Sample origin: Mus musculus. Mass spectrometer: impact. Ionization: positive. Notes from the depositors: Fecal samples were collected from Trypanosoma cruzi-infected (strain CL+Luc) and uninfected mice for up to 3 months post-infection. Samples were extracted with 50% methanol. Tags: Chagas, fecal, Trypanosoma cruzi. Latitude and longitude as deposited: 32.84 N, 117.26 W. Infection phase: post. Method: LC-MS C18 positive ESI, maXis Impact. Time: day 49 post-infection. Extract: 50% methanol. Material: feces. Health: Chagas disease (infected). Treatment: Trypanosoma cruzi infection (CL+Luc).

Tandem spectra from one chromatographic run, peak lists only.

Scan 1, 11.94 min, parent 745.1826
strong (>30%): 745.183
medium (5-30%): 409.270 438.292 467.312 496.334 525.352 679.461 737.503
weak (<5%): 380.250 389.254 438.793 447.296 467.815 505.337 554.376 563.379 621.422 725.833

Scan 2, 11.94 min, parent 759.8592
strong (>30%): 759.858
weak (<5%): 117.097 380.251 402.263 409.269 431.283 433.282 438.292 447.297 460.305 467.313 489.327 496.334 505.339 518.346 547.367 723.490 737.503

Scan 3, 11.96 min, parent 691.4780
strong (>30%): 117.094 216.931 226.956 233.180 409.272 438.289 460.311 467.313 496.335 670.953 671.208 679.458 689.221 689.456 691.469
medium (5-30%): 144.082 462.279 467.814

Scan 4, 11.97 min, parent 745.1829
strong (>30%): 745.184
medium (5-30%): 380.249 389.254 409.272 438.292 447.295 467.313 496.333 525.355 679.461 737.504
weak (<5%): 117.096 438.794 496.835 505.337 554.375 563.382 621.418

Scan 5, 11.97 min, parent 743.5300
strong (>30%): 117.097 175.138 380.250 389.255 409.270 409.774 438.292 438.792 447.295 467.313 496.333 505.337 525.355 563.379 621.421 679.461 737.504 740.500

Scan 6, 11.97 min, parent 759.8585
strong (>30%): 759.858
weak (<5%): 117.097 402.264 409.270 431.282 433.281 438.294 447.296 460.306 467.310 489.327 496.335 518.345 525.353 547.368 679.464 723.488 737.502

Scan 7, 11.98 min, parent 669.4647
strong (>30%): 158.970 226.956 665.959 666.214 666.460 666.710 666.955 667.193 667.451
medium (5-30%): 87.052 117.096 157.129 395.250 417.269 439.284 453.297 490.318 547.372

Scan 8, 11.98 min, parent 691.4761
strong (>30%): 117.097 175.139 226.958 380.254 409.274 431.285 438.290 496.326 525.351 670.708 670.958 671.201 671.451 689.445 691.472
medium (5-30%): 144.083 518.348 554.378

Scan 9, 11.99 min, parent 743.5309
strong (>30%): 117.096 380.250 389.254 409.271 438.293 438.794 447.297 467.313 467.813 496.332 505.337 525.355 554.374 563.380 621.421 679.463 737.505 740.505

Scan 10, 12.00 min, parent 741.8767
strong (>30%): 117.097 380.250 389.255 409.271 438.293 447.296 467.314 467.814 496.334 496.834 505.338 525.354 554.375 563.379 621.420 679.462 737.504 740.246

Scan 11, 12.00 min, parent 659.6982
strong (>30%): 659.696
medium (5-30%): 395.254 656.195 656.446 656.695
weak (<5%): 117.098 388.249 410.263 446.289 482.313 504.329 511.342 533.352 540.354 569.385 584.390 591.391 656.949

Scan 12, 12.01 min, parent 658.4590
strong (>30%): 655.934 656.188 656.442 656.688
medium (5-30%): 158.969 395.261 410.264 439.282 453.802 475.312 482.327 511.336 525.354 562.366 569.381 591.396 598.896 656.939

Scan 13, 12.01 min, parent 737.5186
strong (>30%): 117.097 157.128 175.137 233.180 380.248 389.255 409.272 438.291 438.797 447.297 467.311 496.335 505.339 525.355 554.377 563.377 621.422 679.464

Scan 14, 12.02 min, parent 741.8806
strong (>30%): 117.097 380.250 389.255 409.272 438.291 438.793 447.297 467.313 467.813 496.333 496.837 505.338 525.354 554.377 563.379 621.420 679.461 737.506

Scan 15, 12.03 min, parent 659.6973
strong (>30%): 659.697
medium (5-30%): 656.191 656.443
weak (<5%): 133.091 226.957 389.252 409.272 439.275 446.289 447.290 468.304 496.334 505.338 547.874 548.359 598.405 656.692 656.949

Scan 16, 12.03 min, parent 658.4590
strong (>30%): 226.956 417.268 424.273 446.291 475.312 655.938 656.194 656.445 656.695
medium (5-30%): 410.256 438.287 439.281 497.333 504.333 511.340 533.855 540.356 620.415

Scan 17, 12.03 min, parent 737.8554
strong (>30%): 117.097 175.139 233.178 313.202 380.250 389.253 409.270 438.291 447.298 467.314 496.334 496.835 505.338 525.354 554.376 563.378 621.422 679.461

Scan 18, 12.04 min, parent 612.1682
strong (>30%): 612.166
medium (5-30%): 117.098
weak (<5%): 158.968 200.962 438.795 447.299 467.319 475.310 482.822 496.337 525.353 563.382 588.387 609.415

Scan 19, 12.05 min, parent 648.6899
strong (>30%): 648.689
medium (5-30%): 504.333 645.187 645.436 645.685 646.426 646.929
weak (<5%): 216.929 403.256 424.280 431.283 446.294 453.289 467.311 475.304 633.923 645.926 646.194

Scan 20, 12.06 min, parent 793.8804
strong (>30%): 793.881
medium (5-30%): 380.249 453.293 482.316 540.361 744.846 745.180 745.516
weak (<5%): 99.086 117.096 424.277 438.291 467.316 496.327 511.841 598.401 737.505 745.855

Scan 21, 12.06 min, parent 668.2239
strong (>30%): 175.139 226.955 467.809 496.329 505.327 592.385 648.689 665.952 666.207 666.460 666.705
medium (5-30%): 87.049 389.250 447.291 460.308 467.314 525.355 621.409

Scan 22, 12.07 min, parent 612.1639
strong (>30%): 612.168
medium (5-30%): 87.050 200.956 226.959
weak (<5%): 344.820 387.241 389.251 438.286 446.793 460.311 504.832 525.363 533.349 563.370 591.389

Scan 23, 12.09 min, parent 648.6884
strong (>30%): 648.689
medium (5-30%): 395.256 645.186 646.427
weak (<5%): 117.095 366.230 446.287 504.332 511.334 518.341 525.359 533.350 540.362 563.381 645.430 645.684 645.932 646.939

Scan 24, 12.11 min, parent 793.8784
strong (>30%): 793.879
medium (5-30%): 453.293 482.318 511.337 744.848 745.180 745.521
weak (<5%): 99.086 117.096 186.130 409.270 419.266 447.296 467.314 505.337 540.359 737.505 767.514

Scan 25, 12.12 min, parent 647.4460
strong (>30%): 117.095 157.126 446.287 447.297 644.934 645.184 645.434 645.686
medium (5-30%): 175.138 409.274 417.264 467.312 505.336 511.335 519.330 533.350 554.369 562.364

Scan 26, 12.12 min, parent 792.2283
strong (>30%): 115.078 117.096 175.137 424.275 438.289 447.294 453.298 467.310 482.315 496.329 511.337 525.354 540.361 621.416 709.475 744.847 745.181 745.514

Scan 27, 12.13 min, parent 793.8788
strong (>30%): 793.880
medium (5-30%): 117.096 175.137 409.270 438.290 453.297 482.315 496.332 540.358 744.848 745.180 745.515
weak (<5%): 233.180 424.274 467.312 505.338 569.379 621.419

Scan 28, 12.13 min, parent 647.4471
strong (>30%): 117.098 157.127 366.235 403.252 432.273 438.290 438.798 447.293 453.294 467.309 475.305 511.350 533.349 569.375 644.941 645.185 645.434 645.688

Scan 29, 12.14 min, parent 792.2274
strong (>30%): 117.096 175.137 395.254 409.271 424.275 453.296 467.312 482.318 496.333 511.338 540.359 569.381 621.419 737.508 744.844 745.188 745.519 767.512

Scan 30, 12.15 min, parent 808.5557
strong (>30%): 808.555
medium (5-30%): 438.292 504.330
weak (<5%): 117.096 388.247 409.270 417.263 446.289 447.296 496.329 505.336 525.354 533.352 554.373 562.373 621.416 679.461 737.504

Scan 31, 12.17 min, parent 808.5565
strong (>30%): 808.555
medium (5-30%): 117.097 175.137
weak (<5%): 99.086 157.124 233.178 417.266 438.284 446.286 447.296 467.311 475.309 504.332 525.356 533.349 591.895 753.497 795.542

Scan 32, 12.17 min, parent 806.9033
strong (>30%): 99.085 117.096 157.126 175.136 233.178 380.246 438.293 446.285 447.292 467.310 475.311 496.330 504.330 533.351 562.370 621.420 679.457 737.506

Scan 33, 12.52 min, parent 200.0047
strong (>30%): 158.978 176.989 194.999
medium (5-30%): 84.966 138.970 140.968 150.963 156.979 168.973 174.990 178.984
weak (<5%): 90.955 107.000 122.956 152.961 168.934 186.940
